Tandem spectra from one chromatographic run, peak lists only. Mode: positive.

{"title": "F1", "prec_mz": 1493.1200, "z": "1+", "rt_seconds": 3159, "mass_to_charge": [1434.1630,775.6611,774.6223,773.7252,761.6316,760.6064,759.6311,758.6002,748.6329,747.6322,735.6400,734.6146,733.5992,732.6277], "height": [15,8,12,14,32,81,100,50,15,10,47,97,75,35]}

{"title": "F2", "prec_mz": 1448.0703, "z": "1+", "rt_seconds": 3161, "mass_to_charge": [1430.6078,1404.9440,1387.9398,1301.6459,941.7297,873.6157,855.5995,782.3962,772.6332,758.6945,732.6235,704.5433,690.6954,601.5642], "height": [15,5,4,7,6,9,8,7,17,100,5,11,88,6]}

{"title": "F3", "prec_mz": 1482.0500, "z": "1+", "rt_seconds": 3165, "mass_to_charge": [906.5947,774.8165,766.7686,762.8766,761.7628,760.5892,759.6299,758.7004,736.6464,723.7067,722.6021,721.6215,720.6931,575.6001], "height": [19,19,35,30,72,100,66,20,25,44,81,74,32,22]}

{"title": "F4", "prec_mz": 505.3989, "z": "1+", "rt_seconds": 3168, "mass_to_charge": [488.4856,487.5017,470.4712,460.3694,459.3469,447.3593,446.3614,445.5214,431.4454,417.1835,283.0288,281.0709,221.2164,184.2071], "height": [26,100,10,63,26,19,18,11,9,13,37,18,12,49]}

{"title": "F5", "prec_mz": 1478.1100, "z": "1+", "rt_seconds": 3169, "mass_to_charge": [1419.2900,941.6987,903.8053,772.6399,759.5275,758.6307,734.6976,720.6306], "height": [5,5,5,13,2,100,12,85]}

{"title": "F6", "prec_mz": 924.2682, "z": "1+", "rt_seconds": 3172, "mass_to_charge": [907.7655,906.8372,890.3607,889.6636,758.6351,642.4745,601.2925,593.2535,445.1767,430.1124,429.1631,371.2165,356.0349,341.0967], "height": [17,13,100,23,23,9,18,15,12,33,39,21,22,12]}

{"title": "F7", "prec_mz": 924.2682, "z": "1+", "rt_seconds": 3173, "mass_to_charge": [906.8450,889.3351,888.6727,864.7129,780.5734,526.4412,504.4713,503.2406,444.4785,429.1535,371.8265,371.1711,355.0428,340.9727], "height": [28,100,38,15,10,21,8,12,8,46,9,16,47,13]}

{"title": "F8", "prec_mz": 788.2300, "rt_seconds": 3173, "mass_to_charge": [745.4775,665.5118,647.5007,625.5190,603.5340,463.2220,339.2893,186.0777,185.0769,184.0733,164.0083,120.9662], "height": [26,3,96,17,16,3,5,8,12,100,40,14]}

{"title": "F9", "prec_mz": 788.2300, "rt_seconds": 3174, "mass_to_charge": [770.5841,746.1146,745.5074,744.5211,665.5835,648.2324,647.5610,603.6012,445.1318,371.1102,355.0799,186.0455,184.9495,183.9874], "height": [4,5,97,4,7,5,100,28,3,5,4,3,5,21]}

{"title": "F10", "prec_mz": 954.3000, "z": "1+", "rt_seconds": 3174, "mass_to_charge": [891.3108,653.1068,447.1862,446.1472,445.1987,431.1013,430.1234,429.1519,373.1642,371.1040,357.1137,356.0818,355.0718,341.1303], "height": [81,23,24,25,22,59,52,100,30,31,42,51,82,25]}

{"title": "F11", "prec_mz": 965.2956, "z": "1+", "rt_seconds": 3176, "mass_to_charge": [947.8076,947.1047,929.9271,921.0542,911.6962,906.7155,905.6619,805.6323,789.6608,782.7437,739.4258,711.6135,689.6858,652.6221], "height": [86,54,43,19,17,42,27,27,24,100,22,18,20,17]}

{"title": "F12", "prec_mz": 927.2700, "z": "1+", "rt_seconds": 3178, "mass_to_charge": [892.2660,890.8634,757.7004,670.3671,550.3503,503.3394,480.3875,432.1304,430.2294,374.1806,357.2129,356.2069,343.1350,299.1144], "height": [100,3,3,3,6,3,3,11,15,5,6,4,3,7]}

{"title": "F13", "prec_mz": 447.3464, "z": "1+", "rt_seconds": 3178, "mass_to_charge": [431.0800,307.1807,289.0804,148.9563,141.1090,99.0690,85.1127], "height": [5,30,100,5,72,15,17]}

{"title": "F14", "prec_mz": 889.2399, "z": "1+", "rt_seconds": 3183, "mass_to_charge": [871.6942,870.7603,853.6063,830.5120,829.6021,825.8575,807.6600,806.6191,804.5913,706.5261,704.6989,703.7355,629.7538,628.7684], "height": [100,92,20,30,52,20,86,22,28,27,42,39,13,23]}

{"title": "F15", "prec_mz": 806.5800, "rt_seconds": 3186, "mass_to_charge": [788.6040,748.3907,747.5408,746.6390,623.5557,184.0345], "height": [3,5,100,13,18,40]}

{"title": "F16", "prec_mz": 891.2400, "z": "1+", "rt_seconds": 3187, "mass_to_charge": [835.4701,747.4917,741.2383,723.3394,688.4619,623.4920,566.9277,562.6213,493.1903,420.2732,205.0502,201.7716,185.0769,184.0733], "height": [11,6,5,10,5,12,5,4,4,4,4,4,6,100]}

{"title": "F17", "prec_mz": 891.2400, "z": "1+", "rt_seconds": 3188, "mass_to_charge": [873.7612,872.7246,835.6049,832.5723,831.6613,830.6674,809.8136,806.7635,803.7855,707.5951,706.6757,705.7513,552.4020,491.4818], "height": [67,58,86,41,42,18,16,58,23,13,100,31,17,13]}

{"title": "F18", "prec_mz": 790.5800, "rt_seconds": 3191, "mass_to_charge": [747.6562,732.6864,650.1815,649.5516,648.7055,605.5790,550.3583,480.4814,184.0445], "height": [2,3,3,65,4,51,13,2,100]}

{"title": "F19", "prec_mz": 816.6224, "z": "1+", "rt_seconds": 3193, "mass_to_charge": [798.6128,797.8923,773.6737,758.5973,757.5172,756.6050,676.2924,675.5381,632.5999,631.5944,630.6436,629.5873,183.9878], "height": [15,2,2,57,5,2,3,100,2,76,4,4,18]}

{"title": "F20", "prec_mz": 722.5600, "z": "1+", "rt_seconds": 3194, "mass_to_charge": [186.0777,185.0770,184.0733,146.9819,124.9998], "height": [11,26,100,2,3]}

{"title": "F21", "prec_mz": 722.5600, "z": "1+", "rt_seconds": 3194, "mass_to_charge": [704.5629,624.6119,598.5415,364.3351,362.2440,359.3251,186.0154,185.0012,183.9997], "height": [3,2,14,7,11,2,12,29,100]}

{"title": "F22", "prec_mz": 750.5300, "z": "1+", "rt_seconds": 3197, "mass_to_charge": [732.5795,731.8164,609.5869,388.2143,387.2610,386.2809,385.2959,366.2473,365.2623,364.2748,266.2903,184.0314], "height": [34,4,7,2,31,37,19,47,100,71,2,2]}

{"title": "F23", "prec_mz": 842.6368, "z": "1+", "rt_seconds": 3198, "mass_to_charge": [659.4982,657.5805,572.1170,305.9801,207.0523,184.0732,148.8161,146.9818,124.9991], "height": [11,6,2,9,14,100,2,4,3]}

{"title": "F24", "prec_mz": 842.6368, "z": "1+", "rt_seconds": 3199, "mass_to_charge": [824.6368,784.7395,783.5477,782.6763,744.7363,701.6143,659.5739,658.6176,657.6177,656.6270,655.6862,503.4445,306.0806,183.9980], "height": [7,3,22,5,3,32,4,2,100,10,12,2,4,6]}

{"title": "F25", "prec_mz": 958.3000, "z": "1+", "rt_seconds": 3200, "mass_to_charge": [940.8516,940.0403,923.8871,899.5414,895.2618,654.5078,451.3574,434.1920,433.2401,432.2069,431.1810,357.1992,348.2957,331.2520], "height": [100,41,26,29,47,19,20,53,25,44,46,18,33,18]}

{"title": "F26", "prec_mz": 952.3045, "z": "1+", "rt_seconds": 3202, "mass_to_charge": [889.2311,888.0852,651.2140,577.2521,519.0823,503.2396,445.1574,429.1412,371.0857,355.0292,341.0093,297.2080,281.0864,266.9507], "height": [46,7,7,6,11,13,15,100,34,69,18,4,15,12]}

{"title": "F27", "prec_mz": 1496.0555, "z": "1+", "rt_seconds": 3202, "mass_to_charge": [1460.0281,1297.8243,1239.1780,1184.4579,1157.7379,689.4457,523.4373,496.1887,478.2217,377.7032,305.7665,211.9425,184.0734,146.0912], "height": [6,16,4,6,15,5,5,4,4,4,4,4,100,5]}

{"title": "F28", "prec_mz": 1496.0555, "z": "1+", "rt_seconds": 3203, "mass_to_charge": [1478.3939,973.6150,804.7239,791.4089,790.6145,777.0049,762.8654,748.7294,734.8051,720.7747,708.1828,706.5756,571.6708,550.4337], "height": [6,11,13,10,100,7,6,16,6,7,6,71,5,6]}

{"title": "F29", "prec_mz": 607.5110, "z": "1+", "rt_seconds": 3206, "mass_to_charge": [590.6088,589.5923,551.4050,550.7560,495.4176,309.2446,293.3378,279.2962,277.3433,267.2868,265.3015,261.3062,211.2158,171.1729], "height": [14,25,74,5,6,5,3,100,5,4,3,5,4,4]}

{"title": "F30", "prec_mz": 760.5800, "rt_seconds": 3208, "mass_to_charge": [429.1690,371.1731,355.0850,186.0529,185.0062,184.0234], "height": [3,13,11,9,25,100]}

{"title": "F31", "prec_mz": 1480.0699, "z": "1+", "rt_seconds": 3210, "mass_to_charge": [1421.0934,790.5451,773.6085,760.6161,759.5862,758.5948,748.6963,747.8093,746.5863,735.8286,734.7164,722.6908,721.5851,720.6356], "height": [18,14,17,96,100,68,20,24,21,13,28,42,96,65]}

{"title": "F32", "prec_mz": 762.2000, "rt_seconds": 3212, "mass_to_charge": [621.4853,357.0670,356.0705,355.0698,223.0636,187.0813,186.0777,185.0769,184.0733], "height": [3,5,3,7,4,3,17,23,100]}

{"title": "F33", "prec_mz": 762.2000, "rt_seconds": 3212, "mass_to_charge": [719.5778,621.5359,577.5292,431.1468,373.0978,372.1070,371.0911,357.0565,356.0653,355.0696,266.9715,186.0095,185.0167,184.0284], "height": [16,19,15,20,62,32,64,47,24,55,12,18,30,100]}

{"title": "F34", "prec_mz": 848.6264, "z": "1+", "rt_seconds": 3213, "mass_to_charge": [830.6483,803.9030,790.6952,789.6514,785.7509,720.4711,707.7029,663.5564,651.6829,609.5891,566.3766,564.2543,478.4062,183.9644], "height": [100,12,18,35,23,9,9,20,8,22,13,10,8,17]}

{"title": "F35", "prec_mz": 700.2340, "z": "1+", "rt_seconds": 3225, "mass_to_charge": [683.5248,682.3141,559.5099,519.1260,445.7849,445.0755,429.1875,371.0631,364.2871,355.0918,281.0442,223.0654,207.0132,184.0819], "height": [13,36,38,18,6,100,15,82,13,38,9,18,5,8]}

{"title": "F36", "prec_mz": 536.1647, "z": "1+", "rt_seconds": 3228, "mass_to_charge": [415.0373,359.0291,344.9768,341.0184,326.9661,299.0622,281.0515,239.0951,225.0431,223.0637,221.0846,167.0556,149.0450,147.0658], "height": [35,16,32,11,9,100,79,7,6,10,14,14,63,5]}

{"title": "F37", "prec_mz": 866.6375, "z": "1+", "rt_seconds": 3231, "mass_to_charge": [849.5679,848.6622,830.6787,808.6854,807.5093,806.6090,782.6217,768.5488,725.7185,681.6438,610.4116,504.4583,478.4333,184.0009], "height": [4,23,4,11,8,9,3,4,4,100,4,4,5,5]}

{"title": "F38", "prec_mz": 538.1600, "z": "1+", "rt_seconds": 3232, "mass_to_charge": [417.0356,416.0374,361.0266,346.9747,301.0593,300.0626,299.0622,283.0488,282.0520,281.0516,221.0844,167.0556,151.0418,149.0450], "height": [83,15,20,30,100,36,85,75,31,66,15,19,24,90]}

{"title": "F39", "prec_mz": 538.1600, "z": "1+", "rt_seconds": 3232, "mass_to_charge": [521.1740,505.1208,283.0622,282.0779,281.0785], "height": [100,38,12,5,8]}

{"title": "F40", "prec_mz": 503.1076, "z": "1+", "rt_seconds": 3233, "mass_to_charge": [415.0367,359.0282,344.9763,341.0180,326.9659,299.0618,281.0512,264.2684,239.0951,225.0428,221.0841,167.0554,149.0449,147.0655], "height": [34,18,46,12,13,80,62,9,8,2,20,23,100,7]}

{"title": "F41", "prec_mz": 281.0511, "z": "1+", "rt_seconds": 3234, "mass_to_charge": [281.0517,266.9996,265.0203,248.9885], "height": [100,5,20,1]}

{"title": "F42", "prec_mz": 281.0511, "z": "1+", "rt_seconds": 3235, "mass_to_charge": [263.2484,262.2980,253.2004,236.2611,235.2429,223.2354,221.1169,207.2381,193.1512,188.2281,153.1219,139.1397,137.0886,123.0247], "height": [100,6,8,4,15,7,8,5,4,4,4,5,4,4]}

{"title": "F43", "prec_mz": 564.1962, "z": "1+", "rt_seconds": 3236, "mass_to_charge": [547.4637,546.5276,545.6123,536.4745,527.6161,519.2990,505.4173,504.2486,501.4527,491.1497,445.0571,424.0608,346.2244,123.0191], "height": [49,100,22,10,9,55,8,22,16,9,32,16,14,7]}

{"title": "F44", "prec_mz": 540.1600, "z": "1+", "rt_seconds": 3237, "mass_to_charge": [419.0333,417.0346,346.9742,303.0567,302.0596,301.0591,300.0620,299.0618,285.0457,284.0493,283.0487,281.0512,151.0418,149.0450], "height": [66,23,22,39,32,100,25,28,30,25,73,21,45,67]}

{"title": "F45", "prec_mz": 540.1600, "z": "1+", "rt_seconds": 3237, "mass_to_charge": [523.1135,507.1006,506.2865,285.0277,283.9930,283.0378,282.0994,281.0309], "height": [100,34,2,5,4,11,3,3]}

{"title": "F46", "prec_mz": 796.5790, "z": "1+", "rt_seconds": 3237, "mass_to_charge": [753.5763,737.5653,673.5869,655.6027,505.2821,412.2744,184.0435], "height": [100,4,10,23,4,5,48]}

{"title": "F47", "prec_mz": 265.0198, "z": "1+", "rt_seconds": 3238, "mass_to_charge": [254.9721,248.0199,247.1505,229.0976,219.2012,205.1776,167.9128,163.1350,149.1270,137.1163,127.1269,125.0850,123.1075,99.1330], "height": [4,8,100,18,5,6,3,6,12,7,5,6,7,5]}

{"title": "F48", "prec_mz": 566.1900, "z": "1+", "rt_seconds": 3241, "mass_to_charge": [548.4757,547.6208,530.5390,521.5760,520.9377,503.3025,475.7551,454.1035,425.1577,371.1196,311.0547,250.9991,184.0297,176.9626], "height": [100,47,26,37,47,87,20,23,47,21,98,21,41,26]}

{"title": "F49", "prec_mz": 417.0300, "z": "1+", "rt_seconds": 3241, "mass_to_charge": [417.0347,401.0045,394.2941,352.8030,346.9743,345.9780,344.9763,328.9636,327.9645,326.9693,265.0088,144.8371,119.1020,115.1455], "height": [14,5,3,4,100,13,16,30,6,5,3,3,4,3]}

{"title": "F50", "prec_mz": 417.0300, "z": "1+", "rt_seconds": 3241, "mass_to_charge": [402.2142,399.3204,389.3444,377.3948,374.2624,372.2454,347.0221,329.9645,329.0656,328.1263,327.3066,315.0891,127.1128,122.1597], "height": [7,12,3,2,2,4,10,3,100,6,14,3,4,3]}

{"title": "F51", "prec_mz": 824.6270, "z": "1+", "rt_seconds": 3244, "mass_to_charge": [806.6577,766.6351,765.5580,764.6359,743.7000,701.7606,700.6553,683.6858,639.7331,627.5818,570.5608,262.0258,185.0980,184.0108], "height": [31,100,25,8,3,3,3,7,14,11,3,3,5,50]}

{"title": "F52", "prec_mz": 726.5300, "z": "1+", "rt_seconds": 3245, "mass_to_charge": [708.5349,707.5585,585.5566,366.9637,366.2048,365.2323,364.2667,363.2994,362.2847,361.2814], "height": [39,2,4,3,54,100,71,22,32,16]}

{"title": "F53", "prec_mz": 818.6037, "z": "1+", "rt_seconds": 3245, "mass_to_charge": [800.7023,759.5931,758.6775,677.6294,635.6107,633.6570,185.0405,184.0716], "height": [2,18,2,17,4,6,3,100]}

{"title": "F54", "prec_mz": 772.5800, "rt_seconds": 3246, "mass_to_charge": [729.5042,728.5311,713.5048,649.5628,648.5040,631.5381,630.5917,183.9920], "height": [26,17,3,3,3,7,3,100]}

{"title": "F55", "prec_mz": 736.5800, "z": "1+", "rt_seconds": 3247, "mass_to_charge": [186.0054,184.9633,184.0111], "height": [12,29,100]}

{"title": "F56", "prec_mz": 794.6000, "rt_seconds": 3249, "mass_to_charge": [794.5986,735.5947,653.6400,611.6189,185.9813,185.0304,184.0783], "height": [3,23,3,5,6,20,100]}

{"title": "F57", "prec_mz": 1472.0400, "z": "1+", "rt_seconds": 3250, "mass_to_charge": [920.7937,919.7311,780.6581,766.7714,751.8304,750.7313,749.7176,748.6943,738.6207,737.6541,736.6318,735.7164,734.7025,706.5452], "height": [12,11,10,34,14,10,10,7,31,68,100,73,16,30]}

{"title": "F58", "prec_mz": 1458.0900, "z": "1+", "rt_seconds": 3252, "mass_to_charge": [1354.2954,949.7842,780.6483,767.6119,766.5820,742.6396,724.7765,721.7075,715.4827,700.4591,694.0477,692.5121], "height": [14,10,15,2,100,3,9,10,5,17,8,54]}

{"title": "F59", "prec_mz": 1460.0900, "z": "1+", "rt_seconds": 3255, "mass_to_charge": [1444.0867,1442.0840,1345.4637,909.5624,908.5419,828.7506,781.7457,768.6215,742.5804,718.6953,693.6093,692.5901,483.3437,347.7884], "height": [17,27,19,23,5,23,18,100,83,50,82,88,12,13]}

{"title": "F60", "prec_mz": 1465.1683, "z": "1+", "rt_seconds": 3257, "mass_to_charge": [918.6713,917.6674,748.6332,745.6459,734.6038,731.6747,713.6456], "height": [2,100,8,3,71,58,2]}

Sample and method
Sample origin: Mus musculus
Acquired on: LTQ Orbitrap Velos
Study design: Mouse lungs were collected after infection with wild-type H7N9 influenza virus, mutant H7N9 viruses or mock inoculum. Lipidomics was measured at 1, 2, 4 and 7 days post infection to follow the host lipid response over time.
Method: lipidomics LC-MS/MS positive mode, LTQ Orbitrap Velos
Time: 2 days
Material: lung
Project: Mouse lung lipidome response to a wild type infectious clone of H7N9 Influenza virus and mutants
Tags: omics, lipidomics, H7N9
Repository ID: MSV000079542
